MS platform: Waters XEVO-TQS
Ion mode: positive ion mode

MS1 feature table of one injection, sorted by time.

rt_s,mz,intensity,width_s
841,273.031,3.3e7,16
841,316.637,3.3e7,20
841,255.421,3.2e7,18
841,273.351,3.0e7,15
841,317.726,2.9e7,20
841,453.339,2.8e7,13
841,452.891,2.5e7,15
841,318.430,2.0e7,8
841,156.612,1.9e7,8
841,130.099,1.9e7,12
841,272.647,1.9e7,6
841,164.105,1.8e7,110
841,436.180,1.7e7,6
842,144.829,6.0e7,18
842,316.701,5.8e7,19
842,452.507,5.5e7,16
842,144.765,5.3e7,19
842,145.341,5.0e7,17
842,451.931,4.8e7,16
842,88.920,4.8e7,18
842,144.637,4.6e7,18
842,452.635,4.5e7,15
842,155.331,4.3e7,18
842,154.627,4.2e7,18
842,145.405,4.1e7,18
842,255.229,4.1e7,17
842,217.192,4.0e7,18
842,216.872,4.0e7,17
842,217.320,4.0e7,18
842,254.909,3.8e7,19
842,254.973,3.7e7,19
842,255.293,3.6e7,19
842,216.744,3.4e7,19
842,254.781,3.4e7,19
842,273.095,3.3e7,17
842,272.903,3.2e7,17
842,155.395,3.2e7,16
842,254.717,3.1e7,16
842,273.415,3.1e7,14
842,272.775,3.0e7,15
842,144.573,3.0e7,15
842,145.469,3.0e7,15
842,272.839,3.0e7,14
842,473.251,2.9e7,16
842,472.995,2.8e7,16
842,473.059,2.7e7,14
842,156.932,2.6e7,14
842,156.996,2.6e7,14
842,272.711,2.6e7,15
842,472.867,2.6e7,11
842,473.443,2.5e7,10
842,110.951,2.5e7,15
842,317.790,2.4e7,15
842,452.955,2.3e7,13
842,453.083,2.3e7,11
842,453.019,2.3e7,13
842,317.982,2.2e7,10
842,453.275,2.2e7,13
842,318.046,2.0e7,12
842,110.887,1.9e7,16
842,273.543,1.9e7,8
843,144.957,5.9e7,18
843,145.085,5.9e7,19
843,154.947,5.8e7,17
843,155.075,5.7e7,19
843,145.277,5.6e7,17
843,155.011,5.6e7,17
843,434.899,5.4e7,17
843,458.909,5.4e7,21
843,154.755,5.4e7,17
843,154.819,5.3e7,17
843,163.400,5.3e7,17
843,154.691,5.3e7,17
843,459.230,5.2e7,19
843,155.267,5.2e7,18
843,155.203,5.2e7,18
843,154.883,5.1e7,17
843,435.540,5.1e7,17
843,155.139,5.1e7,17
843,452.571,5.1e7,15
843,162.696,5.0e7,18
843,459.358,4.8e7,21
843,434.835,4.8e7,17
843,458.973,4.7e7,21
843,459.037,4.7e7,23
843,459.422,4.6e7,23
843,89.112,4.6e7,18
843,88.792,4.6e7,17
843,459.294,4.5e7,20
843,217.128,4.5e7,16
843,217.000,4.4e7,18
843,217.064,4.4e7,15
843,163.464,4.4e7,17
843,88.984,4.3e7,19
843,89.240,4.2e7,18
843,459.486,4.1e7,24
843,451.802,3.8e7,18
843,255.165,3.7e7,18
843,89.304,3.6e7,20
843,88.664,3.4e7,21
